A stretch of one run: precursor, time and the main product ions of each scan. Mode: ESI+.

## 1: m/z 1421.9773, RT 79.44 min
846.177: 612; 875.093: 592; 1127.701: 508; 1194.292: 930; 1309.364: 632; 1337.661: 828; 1364.408: 1000; 1371.805: 753; 1380.384: 656; 1404.579: 646

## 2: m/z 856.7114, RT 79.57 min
184.012: 1000; 574.635: 56; 599.562: 54; 600.631: 91; 673.605: 63; 769.618: 57; 796.805: 126; 797.754: 545; 813.439: 60; 838.810: 158

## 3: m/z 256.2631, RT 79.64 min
113.138: 78; 152.114: 148; 196.210: 98; 197.051: 124; 211.244: 201; 214.262: 132; 221.232: 233; 238.288: 875; 239.125: 1000; 240.072: 84

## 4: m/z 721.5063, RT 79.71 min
184.102: 851; 597.761: 573; 661.110: 227; 661.729: 1000; 663.574: 703; 679.865: 218; 685.670: 264; 702.737: 505; 703.796: 811; 704.900: 437

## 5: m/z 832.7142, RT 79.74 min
183.972: 1000; 561.644: 69; 594.536: 44; 649.730: 42; 747.510: 48; 772.767: 42; 773.719: 68; 804.180: 67; 804.982: 43; 814.466: 95

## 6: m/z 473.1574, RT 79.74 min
109.101: 79; 116.968: 143; 195.036: 848; 221.048: 74; 237.084: 219; 296.941: 82; 305.094: 169; 361.156: 771; 417.219: 1000; 420.383: 68

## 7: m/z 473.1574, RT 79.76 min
197.108: 46; 237.028: 756; 361.265: 38; 399.254: 48; 415.324: 85; 417.212: 1000; 454.542: 59; 455.420: 439; 456.264: 67; 464.495: 46

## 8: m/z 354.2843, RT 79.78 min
102.999: 1000; 174.992: 465; 294.221: 26; 296.201: 22; 297.277: 21; 300.288: 31; 319.137: 21; 336.280: 193; 337.298: 324

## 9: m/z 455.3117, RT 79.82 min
315.247: 188; 325.292: 260; 370.302: 147; 371.134: 213; 373.011: 161; 381.299: 265; 395.393: 447; 419.351: 172; 437.469: 1000; 438.439: 341

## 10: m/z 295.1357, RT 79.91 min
157.120: 68; 179.145: 77; 181.175: 62; 207.188: 83; 235.222: 184; 236.060: 106; 237.177: 212; 253.176: 76; 277.342: 1000; 278.344: 220

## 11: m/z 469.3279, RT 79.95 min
170.946: 88; 329.155: 1000; 330.176: 143; 335.379: 80; 365.366: 94; 384.270: 77; 409.356: 271; 411.227: 119; 451.420: 567; 452.452: 207

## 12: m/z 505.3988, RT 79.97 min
391.389: 96; 420.297: 73; 423.289: 80; 445.439: 375; 447.357: 252; 469.516: 108; 487.532: 1000; 488.668: 301; 496.965: 446; 497.590: 106

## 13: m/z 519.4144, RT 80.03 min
405.369: 70; 431.405: 101; 434.113: 92; 445.359: 89; 457.448: 109; 459.438: 194; 461.421: 189; 501.477: 1000; 502.435: 107; 511.052: 105

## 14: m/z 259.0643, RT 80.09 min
124.019: 82; 137.178: 94; 162.969: 80; 177.054: 126; 189.109: 143; 198.143: 182; 199.187: 735; 217.085: 396; 241.208: 1000; 242.300: 77

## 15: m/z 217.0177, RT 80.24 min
59.039: 142; 95.015: 105; 129.107: 220; 133.029: 147; 155.071: 581; 156.993: 1000; 157.958: 248; 173.070: 220; 175.126: 241; 199.142: 873

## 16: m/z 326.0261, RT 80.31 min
183.119: 182; 238.180: 123; 246.194: 140; 266.147: 869; 267.120: 288; 284.020: 253; 290.237: 271; 307.288: 383; 308.326: 1000; 309.285: 576

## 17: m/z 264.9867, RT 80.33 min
95.085: 43; 97.101: 41; 109.101: 37; 149.133: 33; 221.993: 63; 222.977: 1000; 223.978: 777; 224.979: 262; 247.242: 129; 264.987: 776

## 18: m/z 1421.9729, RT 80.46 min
822.634: 134; 861.871: 218; 900.589: 77; 1107.530: 79; 1305.376: 159; 1370.707: 89; 1377.394: 145; 1379.253: 114; 1403.690: 409; 1421.952: 1000

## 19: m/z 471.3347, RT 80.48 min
309.379: 142; 331.336: 250; 386.287: 138; 389.295: 128; 411.413: 501; 413.408: 454; 435.473: 185; 453.403: 1000; 454.407: 343; 455.333: 120

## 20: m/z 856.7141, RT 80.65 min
184.009: 1000; 573.691: 70; 574.636: 76; 599.680: 183; 600.576: 88; 769.716: 61; 797.035: 256; 797.809: 439; 799.009: 104; 838.855: 282

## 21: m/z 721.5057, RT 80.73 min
183.995: 1000; 184.995: 186; 520.504: 170; 581.630: 124; 591.510: 125; 661.570: 818; 663.482: 329; 702.865: 514; 703.752: 898; 704.826: 385

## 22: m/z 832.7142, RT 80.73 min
184.073: 1000

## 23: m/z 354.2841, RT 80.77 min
103.086: 1000; 123.040: 25; 175.070: 540; 240.173: 25; 294.222: 36; 295.123: 36; 296.209: 25; 320.369: 27; 336.350: 270; 337.317: 258

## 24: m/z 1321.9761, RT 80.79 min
1128.713: 906; 1237.126: 729; 1244.126: 1000; 1248.046: 744; 1261.201: 912; 1262.121: 468; 1264.223: 966; 1285.756: 484; 1304.581: 632; 1307.135: 567

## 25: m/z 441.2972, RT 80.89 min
311.259: 173; 315.150: 220; 323.211: 133; 359.213: 158; 367.285: 126; 381.235: 914; 383.316: 470; 395.309: 128; 423.381: 1000; 424.324: 195

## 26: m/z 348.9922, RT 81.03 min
106.951: 435; 113.079: 380; 123.117: 672; 165.890: 360; 184.985: 1000; 331.236: 457

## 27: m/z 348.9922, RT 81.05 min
123.146: 168; 177.175: 114; 203.060: 126; 233.121: 127; 267.029: 279; 289.034: 351; 313.291: 252; 330.350: 249; 331.392: 1000; 334.931: 347

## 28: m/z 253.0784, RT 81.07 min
151.044: 151; 168.953: 70; 193.048: 610; 195.113: 108; 196.125: 111; 207.167: 96; 211.079: 1000; 217.220: 112; 235.180: 480; 236.216: 52

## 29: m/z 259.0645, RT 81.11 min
123.015: 357; 147.132: 536; 151.161: 306; 157.128: 403; 173.184: 288; 177.044: 428; 199.021: 348; 217.139: 1000; 241.236: 967; 242.182: 744

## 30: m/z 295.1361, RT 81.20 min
179.103: 98; 221.182: 119; 235.157: 165; 236.156: 94; 249.305: 101; 253.198: 101; 259.128: 153; 265.210: 97; 277.191: 1000; 278.220: 121

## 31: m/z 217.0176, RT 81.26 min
109.084: 76; 115.151: 111; 147.187: 76; 155.024: 375; 157.062: 1000; 159.134: 190; 161.202: 100; 171.806: 77; 173.097: 749; 199.147: 476

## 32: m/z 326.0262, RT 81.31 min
222.994: 27; 223.978: 42; 224.979: 345; 233.036: 24; 266.005: 421; 266.989: 1000

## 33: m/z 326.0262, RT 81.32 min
193.120: 145; 200.195: 178; 241.032: 149; 252.134: 119; 266.179: 1000; 267.255: 394; 268.260: 207; 284.090: 111; 307.332: 453; 309.285: 472

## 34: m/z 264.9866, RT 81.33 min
95.085: 45; 97.101: 34; 109.101: 41; 121.101: 31; 221.992: 61; 222.977: 1000; 223.978: 742; 224.979: 228; 247.242: 77; 264.987: 410

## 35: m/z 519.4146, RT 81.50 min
253.232: 94; 311.303: 105; 384.687: 133; 434.182: 97; 445.410: 162; 459.375: 555; 461.428: 174; 483.455: 111; 501.492: 1000; 502.395: 318

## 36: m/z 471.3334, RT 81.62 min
270.310: 233; 329.354: 247; 330.279: 302; 383.186: 161; 386.086: 303; 411.451: 144; 413.262: 244; 439.401: 173; 453.429: 1000; 454.494: 160

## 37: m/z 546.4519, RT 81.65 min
282.285: 64; 447.424: 266; 461.195: 118; 462.241: 86; 486.405: 186; 488.386: 82; 510.471: 89; 511.541: 128; 528.483: 542; 529.401: 1000

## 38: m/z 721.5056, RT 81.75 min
183.951: 511; 537.500: 231; 556.999: 235; 597.590: 217; 636.322: 276; 661.562: 615; 663.744: 248; 702.758: 375; 703.626: 1000; 704.777: 484

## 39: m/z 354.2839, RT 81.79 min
102.999: 1000; 175.045: 510; 294.251: 27; 295.230: 35; 318.361: 32; 337.324: 285

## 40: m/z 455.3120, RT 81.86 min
325.184: 172; 331.354: 145; 367.327: 218; 370.153: 147; 371.366: 200; 395.185: 474; 397.103: 221; 419.341: 297; 437.343: 1000; 438.397: 398

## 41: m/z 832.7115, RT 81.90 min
183.933: 1000; 184.991: 54; 649.680: 59; 747.510: 54; 769.915: 43; 772.651: 52; 773.711: 60; 774.788: 50; 814.806: 167; 815.699: 63

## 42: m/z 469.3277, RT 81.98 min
329.185: 1000; 330.226: 75; 384.077: 52; 395.352: 80; 409.351: 135; 411.313: 116; 433.384: 73; 450.492: 65; 451.401: 320; 452.496: 118

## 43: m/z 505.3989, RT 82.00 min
319.228: 77; 369.230: 77; 415.364: 93; 423.227: 134; 445.313: 244; 447.308: 99; 486.551: 160; 487.480: 1000; 488.480: 269; 496.723: 440

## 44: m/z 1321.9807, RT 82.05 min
822.805: 531; 1040.318: 375; 1098.721: 573; 1237.339: 1000; 1239.198: 508; 1253.255: 587; 1261.306: 566; 1264.118: 406; 1286.735: 422; 1303.474: 986

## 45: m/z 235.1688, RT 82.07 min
161.158: 63; 174.906: 112; 176.965: 48; 178.046: 148; 179.147: 172; 189.225: 268; 191.999: 49; 193.051: 1000; 207.223: 42; 217.236: 415

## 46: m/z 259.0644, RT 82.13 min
137.051: 160; 167.147: 175; 170.125: 244; 176.910: 318; 199.035: 389; 211.238: 300; 216.160: 144; 217.083: 672; 241.125: 1000; 242.149: 670

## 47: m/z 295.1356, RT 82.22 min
157.050: 86; 203.207: 108; 221.171: 66; 235.151: 161; 237.039: 110; 239.272: 57; 249.220: 101; 253.112: 117; 259.240: 142; 277.265: 1000

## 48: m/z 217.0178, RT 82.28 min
83.084: 75; 114.022: 112; 114.997: 112; 155.121: 346; 157.149: 1000; 158.011: 37; 159.114: 110; 173.098: 427; 199.159: 596

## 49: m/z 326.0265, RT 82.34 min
183.191: 180; 194.988: 126; 266.132: 255; 267.032: 361; 268.179: 252; 284.209: 445; 290.236: 155; 307.331: 406; 308.239: 1000; 309.238: 566

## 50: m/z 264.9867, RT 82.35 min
95.085: 36; 97.101: 33; 121.101: 34; 135.117: 32; 221.993: 68; 222.977: 1000; 223.978: 767; 224.979: 252; 247.242: 68; 264.987: 398

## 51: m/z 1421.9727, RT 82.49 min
674.894: 544; 881.860: 565; 1165.122: 1000; 1304.323: 727; 1337.126: 635; 1348.018: 585; 1349.405: 672; 1361.377: 663; 1363.349: 590; 1365.063: 946

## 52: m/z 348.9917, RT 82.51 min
120.908: 134; 163.163: 141; 177.217: 122; 187.077: 122; 195.143: 266; 289.228: 352; 290.328: 154; 291.134: 220; 331.311: 1000; 332.243: 244

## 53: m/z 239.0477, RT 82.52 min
116.968: 401; 117.971: 118; 138.000: 426; 162.000: 219; 179.027: 725; 180.995: 339; 182.154: 228; 195.036: 121; 196.039: 563; 197.041: 1000

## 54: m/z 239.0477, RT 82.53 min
133.110: 157; 135.089: 82; 151.036: 79; 165.139: 113; 177.149: 154; 178.957: 1000; 182.127: 130; 195.972: 124; 197.065: 636; 221.103: 799

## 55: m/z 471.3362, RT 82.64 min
270.120: 220; 271.215: 338; 330.185: 377; 386.056: 321; 389.339: 220; 397.279: 264; 411.240: 480; 413.195: 305; 453.420: 1000; 454.384: 397

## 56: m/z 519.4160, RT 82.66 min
311.280: 99; 434.093: 170; 435.168: 113; 457.474: 100; 459.322: 316; 461.295: 296; 475.519: 108; 483.470: 107; 501.586: 1000; 502.489: 229

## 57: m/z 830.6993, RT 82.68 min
183.987: 1000; 573.641: 121; 574.573: 129; 689.769: 200; 745.291: 75; 771.743: 258; 772.878: 67; 786.754: 60; 811.835: 59; 812.803: 232

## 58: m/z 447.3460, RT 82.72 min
85.023: 220; 99.041: 163; 141.039: 812; 148.934: 90; 289.052: 1000; 307.189: 348; 429.451: 46

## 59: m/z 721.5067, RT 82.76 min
183.968: 695; 647.683: 449; 661.012: 490; 661.648: 1000; 662.813: 437; 663.655: 386; 677.392: 354; 684.782: 335; 702.806: 760; 703.738: 821

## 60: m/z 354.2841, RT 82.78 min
102.973: 1000; 175.009: 488; 178.067: 26; 223.144: 37; 280.131: 24; 294.145: 33; 296.136: 29; 310.297: 37; 336.341: 210; 337.317: 335

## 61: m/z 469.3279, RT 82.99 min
329.216: 1000; 330.228: 77; 395.292: 84; 409.249: 172; 410.374: 71; 411.335: 100; 427.499: 73; 433.393: 70; 451.424: 561; 452.513: 214

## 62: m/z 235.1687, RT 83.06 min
138.176: 91; 153.165: 60; 175.106: 110; 189.236: 60; 193.072: 1000; 199.251: 146; 207.223: 124; 217.232: 687; 218.273: 62; 227.255: 105

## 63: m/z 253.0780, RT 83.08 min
138.146: 92; 168.999: 92; 193.109: 861; 195.096: 155; 196.182: 91; 207.242: 133; 211.002: 1000; 225.257: 79; 235.216: 885; 236.243: 109

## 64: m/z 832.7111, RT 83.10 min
184.027: 1000; 185.020: 31; 561.720: 62; 663.796: 38; 700.687: 44; 747.712: 33; 772.944: 43; 774.583: 54; 814.750: 149; 815.669: 86

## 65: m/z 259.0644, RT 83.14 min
156.893: 652; 163.117: 179; 174.047: 257; 176.999: 427; 185.088: 272; 199.130: 470; 201.029: 174; 217.207: 335; 241.150: 1000; 242.208: 791

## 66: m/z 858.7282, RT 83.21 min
183.987: 1000; 184.911: 29; 573.717: 36; 594.549: 63; 601.539: 30; 602.598: 42; 798.684: 43; 799.718: 43; 839.902: 44; 840.855: 114

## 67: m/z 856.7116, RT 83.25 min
183.963: 1000; 571.673: 108; 599.610: 235; 600.621: 218; 771.984: 168; 797.023: 274; 797.849: 574; 813.589: 114; 838.050: 134; 838.838: 155

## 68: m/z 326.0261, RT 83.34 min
222.994: 24; 223.978: 39; 224.979: 337; 233.036: 24; 266.005: 440; 266.989: 1000

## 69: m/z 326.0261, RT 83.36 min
195.100: 68; 238.137: 98; 266.133: 286; 267.126: 119; 268.165: 252; 280.179: 99; 290.213: 83; 291.254: 178; 308.339: 1000; 309.250: 379

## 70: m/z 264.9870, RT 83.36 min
95.085: 42; 97.101: 33; 121.101: 31; 135.117: 36; 221.992: 59; 222.977: 1000; 223.978: 742; 224.979: 242; 247.242: 63; 264.987: 417

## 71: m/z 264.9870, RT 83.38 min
149.093: 79; 151.126: 86; 177.045: 85; 182.988: 83; 191.234: 95; 205.164: 123; 207.207: 119; 219.146: 239; 223.129: 124; 247.247: 1000

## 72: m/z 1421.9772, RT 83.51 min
699.082: 342; 849.667: 441; 890.207: 555; 1023.409: 328; 1252.024: 337; 1336.985: 344; 1362.342: 922; 1373.864: 453; 1403.741: 1000; 1404.781: 316

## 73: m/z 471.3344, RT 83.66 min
271.253: 292; 329.294: 413; 330.247: 290; 386.224: 275; 387.247: 282; 389.158: 409; 411.261: 391; 413.352: 386; 453.485: 1000; 454.379: 527

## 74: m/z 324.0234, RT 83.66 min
109.100: 35; 222.976: 544; 239.000: 59; 264.003: 439; 264.987: 1000; 265.990: 26; 268.172: 28; 306.165: 27

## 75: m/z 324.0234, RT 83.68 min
168.138: 192; 236.153: 94; 251.219: 109; 264.262: 353; 265.162: 103; 266.167: 210; 282.257: 140; 305.120: 172; 306.317: 1000; 307.368: 201

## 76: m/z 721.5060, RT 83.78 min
184.108: 607; 465.477: 257; 497.523: 175; 580.646: 194; 660.987: 224; 661.741: 315; 685.941: 161; 702.688: 187; 703.686: 1000; 704.742: 228

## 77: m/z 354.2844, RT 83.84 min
103.084: 1000; 175.073: 552; 268.243: 28; 272.062: 23; 276.236: 22; 277.321: 32; 294.042: 47; 295.166: 23; 336.345: 317; 337.363: 396

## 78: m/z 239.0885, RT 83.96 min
133.079: 185; 177.120: 130; 178.966: 840; 181.105: 214; 182.152: 149; 193.219: 108; 195.059: 126; 196.034: 121; 197.071: 662; 221.172: 1000

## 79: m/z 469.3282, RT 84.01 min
279.260: 52; 329.206: 1000; 330.244: 55; 351.279: 62; 409.242: 161; 411.400: 114; 433.385: 64; 450.534: 92; 451.398: 410; 452.422: 78

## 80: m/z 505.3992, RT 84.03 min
227.280: 90; 319.183: 77; 403.395: 77; 423.270: 131; 445.458: 271; 447.286: 127; 469.576: 89; 487.518: 1000; 488.440: 193; 496.815: 401

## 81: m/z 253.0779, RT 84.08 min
121.033: 72; 165.199: 76; 168.974: 92; 193.029: 665; 195.062: 216; 207.151: 97; 210.994: 1000; 225.248: 70; 235.190: 924; 236.197: 156

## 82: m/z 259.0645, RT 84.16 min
156.948: 214; 177.078: 544; 199.048: 969; 201.135: 174; 211.015: 257; 217.072: 335; 231.136: 162; 234.054: 75; 241.132: 1000; 242.223: 646

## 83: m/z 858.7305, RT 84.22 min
183.943: 1000; 184.852: 35; 574.549: 32; 601.677: 41; 675.750: 49; 773.516: 45; 796.749: 35; 800.780: 40; 823.592: 32; 840.727: 156

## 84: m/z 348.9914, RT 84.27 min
125.015: 118; 181.233: 110; 264.051: 162; 287.268: 101; 289.230: 487; 291.245: 254; 295.329: 90; 313.227: 190; 331.343: 1000; 340.246: 381

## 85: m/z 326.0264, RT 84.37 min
165.832: 125; 183.165: 143; 243.946: 152; 265.231: 192; 266.172: 565; 267.214: 206; 268.019: 166; 308.217: 1000; 309.187: 396; 318.191: 205

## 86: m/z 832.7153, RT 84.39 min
184.018: 1000; 186.074: 33; 281.030: 47; 575.636: 41; 747.608: 76; 773.217: 76; 774.662: 78; 788.505: 48; 796.858: 33; 814.779: 108

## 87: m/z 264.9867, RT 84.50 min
97.101: 29; 109.101: 42; 135.117: 30; 221.992: 62; 222.977: 1000; 223.978: 778; 224.979: 250; 247.242: 88; 247.973: 28; 264.987: 775

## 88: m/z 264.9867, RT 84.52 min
97.125: 64; 108.933: 56; 111.069: 62; 135.129: 112; 153.170: 60; 163.103: 67; 205.058: 158; 207.095: 137; 247.158: 1000; 248.120: 77

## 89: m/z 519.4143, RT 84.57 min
431.453: 109; 434.289: 95; 437.269: 219; 459.360: 157; 460.769: 109; 461.379: 261; 464.756: 92; 483.513: 113; 501.508: 1000; 502.493: 327

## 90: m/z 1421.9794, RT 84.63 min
875.646: 294; 878.606: 316; 1227.388: 354; 1257.979: 478; 1306.904: 1000; 1360.187: 379; 1378.342: 402; 1386.332: 298; 1403.323: 810; 1404.488: 678

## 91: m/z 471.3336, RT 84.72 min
271.214: 196; 301.185: 208; 330.210: 310; 341.281: 168; 383.324: 165; 411.375: 340; 412.328: 186; 413.365: 289; 453.360: 1000; 454.503: 283

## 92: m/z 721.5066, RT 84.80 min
184.110: 324; 577.414: 267; 580.554: 195; 661.541: 620; 662.719: 212; 663.716: 445; 665.533: 307; 675.857: 195; 703.764: 1000; 704.699: 312

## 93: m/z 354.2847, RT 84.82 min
102.986: 1000; 174.991: 600; 175.792: 27; 182.062: 28; 272.137: 32; 294.127: 45; 295.134: 27; 296.348: 34; 336.270: 258; 337.220: 370

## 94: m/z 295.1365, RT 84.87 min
159.120: 74; 179.108: 94; 180.897: 153; 207.213: 66; 235.225: 265; 237.190: 125; 249.226: 130; 253.225: 76; 277.299: 1000; 278.280: 138

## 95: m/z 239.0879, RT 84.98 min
133.095: 107; 138.089: 77; 163.841: 96; 177.151: 76; 178.988: 1000; 181.139: 120; 193.170: 111; 196.116: 72; 197.095: 592; 221.243: 743

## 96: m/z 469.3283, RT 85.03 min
313.225: 77; 329.284: 1000; 330.287: 66; 387.238: 71; 409.417: 113; 411.220: 99; 433.339: 96; 450.428: 91; 451.479: 392; 452.472: 168

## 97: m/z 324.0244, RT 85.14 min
165.170: 150; 187.051: 130; 225.127: 106; 251.142: 111; 261.284: 148; 263.762: 336; 264.901: 159; 305.343: 444; 306.287: 1000; 307.240: 339

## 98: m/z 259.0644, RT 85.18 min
126.022: 125; 156.984: 254; 159.063: 244; 175.222: 115; 177.010: 153; 185.040: 261; 217.110: 1000; 223.063: 213; 241.260: 698; 242.118: 588

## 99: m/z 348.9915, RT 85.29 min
179.147: 120; 247.120: 134; 264.322: 114; 273.175: 198; 289.120: 408; 291.194: 235; 321.318: 172; 330.350: 268; 331.308: 1000; 340.370: 165

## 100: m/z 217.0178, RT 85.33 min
58.958: 67; 115.045: 105; 139.057: 81; 154.999: 373; 157.118: 1000; 157.925: 68; 171.013: 55; 173.129: 702; 175.085: 102; 199.148: 757

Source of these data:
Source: Homo sapiens
Mass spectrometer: LTQ Orbitrap Velos
Study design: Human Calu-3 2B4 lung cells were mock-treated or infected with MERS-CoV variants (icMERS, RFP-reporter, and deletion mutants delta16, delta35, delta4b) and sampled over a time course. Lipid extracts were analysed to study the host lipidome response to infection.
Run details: method: lipidomics, positive mode; treatment: mock infection; time: 24 hours; material: Calu-3 2B4 cells
Dataset: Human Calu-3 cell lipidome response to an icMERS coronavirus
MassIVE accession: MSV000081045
